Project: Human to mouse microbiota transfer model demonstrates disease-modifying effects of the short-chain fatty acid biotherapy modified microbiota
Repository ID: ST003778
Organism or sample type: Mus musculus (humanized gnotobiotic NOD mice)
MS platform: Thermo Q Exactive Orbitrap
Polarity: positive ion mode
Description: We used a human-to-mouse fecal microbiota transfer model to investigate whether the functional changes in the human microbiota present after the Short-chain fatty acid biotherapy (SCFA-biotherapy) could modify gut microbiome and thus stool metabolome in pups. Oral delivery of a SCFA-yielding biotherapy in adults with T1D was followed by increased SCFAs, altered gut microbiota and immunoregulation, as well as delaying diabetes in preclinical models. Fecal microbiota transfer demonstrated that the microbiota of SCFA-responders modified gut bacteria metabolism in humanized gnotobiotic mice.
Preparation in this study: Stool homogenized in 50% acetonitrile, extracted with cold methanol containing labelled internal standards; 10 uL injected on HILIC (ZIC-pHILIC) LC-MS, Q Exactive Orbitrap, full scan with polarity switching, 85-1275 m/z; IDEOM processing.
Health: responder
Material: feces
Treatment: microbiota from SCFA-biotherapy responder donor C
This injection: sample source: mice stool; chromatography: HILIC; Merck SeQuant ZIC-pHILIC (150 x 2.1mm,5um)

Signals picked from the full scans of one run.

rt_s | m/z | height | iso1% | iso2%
263 | 458.3714 | 3.2e6 | - | -
263 | 307.2637 | 2.4e6 | - | -
263 | 442.2835 | 2.0e6 | - | -
263 | 361.2950 | 1.9e6 | - | -
263 | 483.3290 | 1.8e6 | - | -
263 | 338.3418 | 9.2e5 | - | -
263 | 407.2804 | 9.0e5 | - | -
264 | 439.3573 | 3.0e6 | - | -
264 | 475.3786 | 1.3e6 | - | -
264 | 390.2855 | 9.3e5 | - | -
264 | 322.1655 | 9.2e5 | - | -
265 | 442.2458 | 9.0e5 | - | -
266 | 584.3232 | 1.1e6 | - | -
266 | 460.3862 | 1.0e6 | - | -
266 | 933.7556 | 9.0e5 | - | -
267 | 531.3129 | 2.3e6 | 30 | -
267 | 440.3607 | 1.5e6 | - | -
267 | 429.2686 | 1.3e6 | - | -
267 | 246.1899 | 1.1e6 | - | -
267 | 370.2344 | 9.5e5 | - | -
267 | 399.3630 | 9.5e5 | - | -
268 | 412.2706 | 2.0e6 | - | -
268 | 373.2590 | 1.4e6 | - | -
268 | 917.7598 | 1.3e6 | - | -
268 | 360.2388 | 9.8e5 | - | -
268 | 121.1014 | 9.3e5 | - | -
268 | 317.2116 | 8.8e5 | - | -
269 | 376.2233 | 1.5e6 | - | -
269 | 489.2750 | 1.2e6 | - | -
269 | 473.3630 | 2.9e6 | - | -
269 | 321.1480 | 2.8e6 | - | -
269 | 191.0853 | 1.3e6 | - | -
269 | 437.3027 | 1.3e6 | - | -
269 | 624.4492 | 9.5e5 | - | -
269 | 554.3424 | 9.1e5 | - | -
270 | 454.3429 | 3.5e6 | - | -
270 | 377.2319 | 1.7e6 | - | -
270 | 180.1024 | 1.3e6 | - | -
270 | 519.3281 | 1.0e6 | - | -
271 | 283.2828 | 1.7e6 | - | -
